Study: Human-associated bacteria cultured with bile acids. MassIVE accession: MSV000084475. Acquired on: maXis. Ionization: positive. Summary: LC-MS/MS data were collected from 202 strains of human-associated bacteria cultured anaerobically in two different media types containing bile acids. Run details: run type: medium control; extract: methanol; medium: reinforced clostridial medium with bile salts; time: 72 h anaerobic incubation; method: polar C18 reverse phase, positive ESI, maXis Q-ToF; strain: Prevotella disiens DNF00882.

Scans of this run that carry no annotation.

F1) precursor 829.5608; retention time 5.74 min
+++ (above 20% of base peak): 437.1896, 437.2617, 438.2663
++ (5-20%): 415.2766, 438.1943, 829.5587
+ (below 5%): 201.1496, 284.1557, 357.2796, 413.2606, 416.2771, 417.2286, 422.9237, 436.3306, 438.1376, 439.2055, 439.2667, 455.2729, 456.2729, 618.3867, 737.8263, 741.3542, 756.5369, 757.5179, 758.5170, 824.5690, 825.5310, 826.5592

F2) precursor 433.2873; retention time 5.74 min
+++ (above 20% of base peak): 357.2738, 358.2781, 395.2216, 413.2313, 431.2421
++ (5-20%): 81.0490, 95.0665, 105.0528, 107.0675, 109.0826, 119.0693, 123.1045, 131.0677, 133.0840, 135.0999, 147.1028, 149.1161, 161.1196, 175.1349, 195.1255, 215.1682, 247.1585, 261.1758, 275.1918, 396.2215, 414.2351
+ (below 5%): 163.1313, 221.1410

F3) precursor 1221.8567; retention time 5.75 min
+++ (above 20% of base peak): 437.2614, 829.5618, 830.5659
++ (5-20%): 438.2657, 824.5471, 825.5520, 831.5658
+ (below 5%): 431.2480, 432.2702, 439.2629, 449.2489, 455.2701, 757.5182, 823.5439, 826.5530, 827.5392, 828.5567, 832.5724

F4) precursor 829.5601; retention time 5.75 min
+++ (above 20% of base peak): 437.1913, 437.2610
++ (5-20%): 415.2787, 438.1932, 438.2646, 757.5140, 829.5590
+ (below 5%): 233.8350, 357.2723, 416.2819, 431.2386, 433.2754, 439.1958, 439.2557, 440.2815, 455.2670, 456.2698, 457.2791, 467.2643, 584.3323, 643.2484, 759.5255, 775.5225, 825.5345, 826.5518

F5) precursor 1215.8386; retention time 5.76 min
+++ (above 20% of base peak): 437.2602, 823.5435, 824.5478, 829.5616
++ (5-20%): 825.5480, 830.5655
+ (below 5%): 431.2510, 432.2552, 438.2671, 449.2539, 467.2655, 627.8987, 826.5432, 827.5440, 828.5499

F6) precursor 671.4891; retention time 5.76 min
+++ (above 20% of base peak): 357.2726
++ (5-20%): 135.1050, 173.0838, 195.1244, 201.1515, 221.1372, 229.1891, 243.1978, 261.1769, 279.1142, 321.2505, 339.2600, 358.2836, 359.2794, 415.2841
+ (below 5%): 93.0518, 107.0679, 136.1078, 215.1727, 237.1917, 245.1786, 275.1914, 277.1340, 278.2069, 283.1158, 340.2615, 360.2916, 522.3396

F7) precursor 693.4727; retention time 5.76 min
+++ (above 20% of base peak): 301.1673, 415.2776, 416.2820, 433.2884
++ (5-20%): 302.1764
+ (below 5%): 112.0648, 146.0082, 164.0941, 175.1334, 178.1181, 189.0416, 215.1637, 300.1387, 301.1203, 304.0609, 305.2332, 307.1793, 356.2394, 357.2752, 379.2477, 414.8056, 418.7670, 431.2288, 433.2323, 437.2657, 449.2488, 602.3449, 619.4088

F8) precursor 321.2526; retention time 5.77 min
+++ (above 20% of base peak): 211.1344, 321.2488
++ (5-20%): 95.0646, 121.0824, 135.0996, 142.0693, 159.0998, 171.0964, 173.1189, 175.1374, 185.1192, 197.1023, 199.1395, 203.1098, 209.1173, 225.1532, 239.1673, 241.1802, 252.1706, 265.1878, 266.1877, 279.2069, 299.1365
+ (below 5%): 107.0662, 211.2275, 319.2964

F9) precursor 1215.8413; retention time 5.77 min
+++ (above 20% of base peak): 437.2598, 823.5427, 824.5455, 829.5592
++ (5-20%): 825.5480, 830.5660
+ (below 5%): 431.2539, 438.2640, 449.2457, 467.2655, 627.3886, 627.8879, 824.0358, 826.5481, 827.5400

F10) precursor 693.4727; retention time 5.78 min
+++ (above 20% of base peak): 301.1667, 415.2791, 416.2791
++ (5-20%): 302.1737, 417.2896, 433.2960, 434.2909
+ (below 5%): 133.0855, 163.1341, 247.1645, 297.2477, 301.0937, 305.1555, 324.1191, 340.2668, 357.2780, 391.2393, 447.8576, 467.2729, 485.2636, 536.4038, 559.1095, 609.0179, 613.6339, 673.5612

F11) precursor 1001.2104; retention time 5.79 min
+++ (above 20% of base peak): 608.4188, 608.9220, 609.4225
++ (5-20%): 357.2756, 599.9131
+ (below 5%): 279.0868, 337.9182, 358.2797, 412.2810, 495.2207, 590.4055, 590.9107, 598.3467, 599.4150, 599.8651, 607.0690, 609.0841, 609.6104, 609.9305, 610.4118, 610.9407, 804.5666, 805.0410, 805.5554, 807.5560, 823.5496, 824.5472, 825.5376

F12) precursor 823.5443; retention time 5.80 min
+++ (above 20% of base peak): 431.2500, 437.2560, 627.3855, 823.5447
++ (5-20%): 415.2772, 416.2445, 416.2820, 433.2419, 437.1922, 438.2638, 449.2670, 467.2640, 618.8922, 627.4334, 627.9005, 628.3896
+ (below 5%): 432.2754, 435.2610, 437.3060, 450.2495, 468.2641, 536.3259, 547.2396, 591.8690, 629.3982, 677.0289, 766.6364, 806.5483

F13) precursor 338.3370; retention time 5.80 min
+++ (above 20% of base peak): 81.0485, 83.0658, 93.0506, 95.0662, 97.0458, 107.0677, 121.0846, 135.1032, 147.1030, 213.1538, 241.1862, 321.2497
++ (5-20%): 91.0346, 109.0856, 111.0614, 114.0736, 119.0695, 128.0898, 157.0851, 163.1345, 173.1183, 187.1368, 227.1661, 243.1706, 265.1900, 295.2365, 320.3187, 322.2557

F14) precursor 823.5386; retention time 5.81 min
+++ (above 20% of base peak): 627.8951, 823.5403
++ (5-20%): 415.2773, 416.2783, 431.2577, 432.2710, 437.1880, 437.2546, 627.3935, 628.3998
+ (below 5%): 83.0658, 102.1359, 121.0832, 243.2126, 307.0031, 314.1415, 339.2639, 357.2690, 416.2113, 433.2888, 436.2570, 437.3898, 467.2587, 625.8218, 626.3245, 628.8870, 727.2053, 821.5144

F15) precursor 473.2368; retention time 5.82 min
+++ (above 20% of base peak): 80.9267, 415.2770, 431.2413, 437.2578, 449.2586
++ (5-20%): 82.9249, 137.0392, 140.0535, 363.1820, 389.2337, 395.2240, 401.2363, 413.2330, 414.2066, 416.2816, 422.7360, 426.8250, 432.2401, 433.2877, 450.2521, 467.2675
+ (below 5%): 386.8571, 411.2277, 438.2621

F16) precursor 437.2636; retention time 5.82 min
+++ (above 20% of base peak): 175.1370, 357.2732, 437.2605
++ (5-20%): 107.0658, 119.0677, 133.0875, 161.1198, 165.0737, 177.1544, 179.0233, 190.0482, 221.1446, 233.1383, 243.2028, 262.1852, 272.1068, 337.7868, 339.1599, 339.2552, 341.2730, 349.2301, 358.2747, 390.2293, 416.2871, 419.2271, 425.1756, 432.2460, 435.2311

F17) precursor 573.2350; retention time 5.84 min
+++ (above 20% of base peak): 437.2616, 505.2519
++ (5-20%): 90.9576, 156.0591, 199.1013, 395.2189, 412.1683, 431.2507, 438.2379, 438.2706, 449.2460, 461.2383, 467.2683, 506.2498, 507.2216, 507.2452, 509.2269, 522.2225, 525.1497, 527.2505
+ (below 5%): 357.2591, 417.2707, 418.2329, 431.2143, 438.9019, 447.2040, 492.2041, 513.1531

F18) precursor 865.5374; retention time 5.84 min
+++ (above 20% of base peak): 437.2647, 473.2383, 476.2347
++ (5-20%): 226.9418, 275.1880, 285.0870, 324.1549, 335.1689, 392.8789, 416.2845, 419.1893, 438.2549, 457.2467, 473.4904, 474.2409, 475.2296, 497.1217, 524.9031, 547.2440, 573.2468, 614.8654, 719.0342, 830.5672, 831.5211
+ (below 5%): 359.2789, 559.2927, 702.3384, 732.4266

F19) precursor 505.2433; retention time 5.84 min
+++ (above 20% of base peak): 437.2584, 438.2567
++ (5-20%): 107.9452, 119.0679, 147.1005, 184.0578, 269.0827, 277.1706, 279.1113, 280.1790, 283.1397, 350.0883, 355.1729, 411.2003, 413.2266, 421.1813, 427.1833, 428.2049, 431.2450, 434.2702, 437.1076, 449.2770, 450.2508, 457.3453, 493.2669
+ (below 5%): 230.8952, 261.1779, 333.1904

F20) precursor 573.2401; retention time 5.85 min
+++ (above 20% of base peak): 437.2620, 438.2679, 505.2527
++ (5-20%): 110.0529, 136.9563, 148.0148, 183.0514, 185.1157, 414.2293, 415.2850, 432.2425, 441.2409, 449.2510, 544.1988, 573.2346
+ (below 5%): 90.9584, 128.9369, 147.1047, 211.1305, 392.2224, 397.6765, 419.2593, 419.3445, 439.2798, 456.3030, 467.2592, 507.6973, 512.2311

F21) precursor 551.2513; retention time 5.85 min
+++ (above 20% of base peak): 437.2605, 505.2460
++ (5-20%): 159.1014, 185.0731, 357.2807, 432.8222, 438.2571, 439.2664, 449.2527, 467.2664, 487.3775, 507.2052
+ (below 5%): 145.0860, 151.0694, 162.8999, 167.0906, 232.8992, 283.0063, 328.9830, 355.7760, 409.1710, 413.2384, 450.2523, 471.1206, 471.1952, 489.2122, 507.2675, 549.1581

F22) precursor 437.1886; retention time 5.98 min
+++ (above 20% of base peak): 437.1928
++ (5-20%): 80.9288, 95.0655, 140.9668, 166.9245, 175.0199, 188.0963, 210.1665, 221.1371, 236.9072, 256.0645, 298.9686, 299.9750, 306.8598, 338.8489, 378.1981, 385.8052
+ (below 5%): 356.8207

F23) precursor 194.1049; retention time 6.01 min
+++ (above 20% of base peak): 107.0309, 135.0288
++ (5-20%): 95.0332, 98.0423, 103.0325, 108.0241, 134.0866, 136.0301, 154.0567, 171.0166, 192.0949, 194.1045
+ (below 5%): 77.0186, 83.0303, 105.0242, 122.0698, 134.0703, 136.9373, 140.0867, 156.0232, 156.8711, 176.9251, 178.1087

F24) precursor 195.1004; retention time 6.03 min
+++ (above 20% of base peak): 107.0326, 135.0284, 136.0318
++ (5-20%): 95.0312, 98.0413, 98.0798, 114.9011, 124.0757, 126.0365, 127.0215, 128.9593, 139.0995, 140.0988, 154.0577, 165.1246
+ (below 5%): 96.9195, 151.9012, 156.9442, 163.0482, 163.0721

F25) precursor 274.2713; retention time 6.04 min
+++ (above 20% of base peak): 80.9282, 86.0400, 88.0570, 93.0503, 140.0586, 149.0658, 158.9173, 171.1009, 195.0337, 202.9106, 212.2384, 230.2353, 254.2413, 256.2571

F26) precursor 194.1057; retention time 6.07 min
+++ (above 20% of base peak): 107.0313, 135.0269
++ (5-20%): 77.0228, 79.0347, 83.0317, 92.0390, 108.0310, 113.9331, 120.0666, 124.0935, 133.0503, 154.0518, 194.1037
+ (below 5%): 109.9095, 137.1740, 152.0657

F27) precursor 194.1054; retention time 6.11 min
+++ (above 20% of base peak): 107.0319, 135.0292
++ (5-20%): 95.0538, 98.0415, 136.0341, 149.0907, 150.0806, 152.0648, 194.1059
+ (below 5%): 108.0308

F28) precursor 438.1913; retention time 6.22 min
+++ (above 20% of base peak): 90.9525, 124.0241, 128.9405, 140.0533, 142.9491, 158.9507, 174.9604, 186.9005, 282.9414, 300.2821, 319.1759, 340.3083, 418.3282, 438.1929
++ (5-20%): 283.2480, 346.9914, 363.1436, 376.2713, 383.3194

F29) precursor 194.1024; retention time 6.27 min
+++ (above 20% of base peak): 107.0315, 135.0287
++ (5-20%): 77.0158, 122.0508, 194.1014
+ (below 5%): 108.0358, 114.8811

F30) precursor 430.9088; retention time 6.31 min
+++ (above 20% of base peak): 90.9571, 158.9487, 213.1035, 226.9421, 311.2878
++ (5-20%): 81.0906, 97.9717, 129.0583, 147.0528, 164.9067, 224.8736, 312.2703, 317.0792, 324.0648, 397.2218
